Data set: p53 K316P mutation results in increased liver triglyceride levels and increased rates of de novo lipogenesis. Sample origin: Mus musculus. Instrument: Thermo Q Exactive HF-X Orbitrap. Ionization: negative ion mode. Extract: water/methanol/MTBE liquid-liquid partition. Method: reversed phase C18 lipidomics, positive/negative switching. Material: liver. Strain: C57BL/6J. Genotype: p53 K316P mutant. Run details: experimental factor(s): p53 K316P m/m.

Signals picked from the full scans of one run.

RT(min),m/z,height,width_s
14.59,346.9941,1.3e5,49
14.59,316.9479,1.2e5,12
14.59,363.0068,1.2e5,60
14.59,497.0239,1.2e5,73
14.59,442.9950,1.1e5,59
14.59,259.0177,1.1e5,28
14.59,492.9916,1.1e5,16
14.59,377.0227,9.8e4,9
14.59,401.0222,9.2e4,18
14.59,583.0399,8.0e4,8
14.61,1037.9008,1.0e6,5
14.61,326.1881,3.0e5,12
14.61,1114.9120,2.1e5,5
14.61,1472.9636,1.8e5,11
14.61,255.2332,1.6e5,15
14.61,377.0858,1.4e5,8
14.61,259.0006,1.3e5,27
14.61,415.0196,1.3e5,47
14.61,763.5125,1.2e5,11
14.61,451.0387,1.1e5,16
14.61,244.9846,1.1e5,71
14.61,661.6879,1.0e5,9
14.61,368.9792,1.0e5,15
14.61,497.0617,9.1e4,13
14.61,281.2488,8.9e4,19
14.61,519.0071,8.7e4,12
14.61,500.0417,8.6e4,7
14.63,1696.2204,4.1e5,45
14.63,1765.9486,2.0e5,237
14.63,1797.2138,1.7e5,14
14.63,591.6095,1.4e5,31
14.63,305.0030,9.8e4,12
14.63,417.0360,8.5e4,8
14.65,316.9841,1.4e5,86
14.65,238.9939,1.3e5,31
14.65,530.9879,1.2e5,34
14.68,384.9919,1.2e5,27
14.68,479.0139,1.1e5,14
14.68,232.9842,9.4e4,11
14.68,457.0300,9.4e4,19
14.68,337.0098,8.0e4,16
14.70,249.9783,1.9e5,33
14.70,314.9876,1.5e5,109
14.70,397.0302,9.9e4,24
14.70,342.9815,8.5e4,9
14.72,903.7678,8.1e5,6
14.72,242.1762,5.9e5,13
14.72,929.7840,5.6e5,6
14.72,235.9261,2.0e5,82
14.72,204.9890,1.7e5,97
14.72,523.0013,1.5e5,77
14.72,451.0012,1.4e5,76
14.72,956.8009,1.4e5,5
14.72,383.0137,1.2e5,48
14.72,496.0997,1.2e5,34
14.72,1510.0764,1.2e5,9
14.72,547.0013,1.0e5,9
14.72,479.0339,9.7e4,19
14.72,359.0135,9.5e4,13
14.72,284.0203,8.9e4,13
14.72,228.9457,7.9e4,19
14.74,963.1336,1.8e5,55
14.74,356.9981,1.6e5,34
14.74,461.0042,1.3e5,105
14.74,451.0393,1.2e5,24
14.74,293.0028,1.2e5,14
14.74,381.0158,1.1e5,20
14.74,283.2646,9.9e4,27
14.74,509.0046,9.3e4,12
14.74,335.0133,9.0e4,13
14.74,513.0174,8.7e4,6
14.74,473.0230,8.1e4,13
14.74,485.0438,8.0e4,13
14.76,1111.9378,6.2e5,5
14.76,254.9866,2.2e5,39
14.76,242.9865,2.2e5,21
14.76,944.8669,1.8e5,5
14.76,898.6070,1.7e5,16
14.76,347.0126,1.5e5,63
14.76,351.0071,1.3e5,24
14.76,1459.0419,1.2e5,17
14.76,296.9970,1.2e5,40
14.76,527.0144,1.2e5,27
14.76,468.9919,1.2e5,31
14.76,579.0505,1.1e5,13
14.76,529.0107,1.0e5,10
14.76,386.9884,1.0e5,23
14.76,442.0190,9.6e4,38
14.76,331.0220,9.6e4,20
14.76,403.0204,9.5e4,43
14.76,448.9863,8.9e4,9
14.76,333.0172,8.5e4,15
14.78,918.8519,4.9e5,5
14.78,1418.1029,2.9e5,5
14.78,1478.0099,1.8e5,16
14.78,257.0044,1.4e5,25
14.78,437.0232,1.4e5,106
14.78,1423.9630,1.3e5,14
14.78,449.0231,1.1e5,25
14.78,403.0010,1.1e5,29
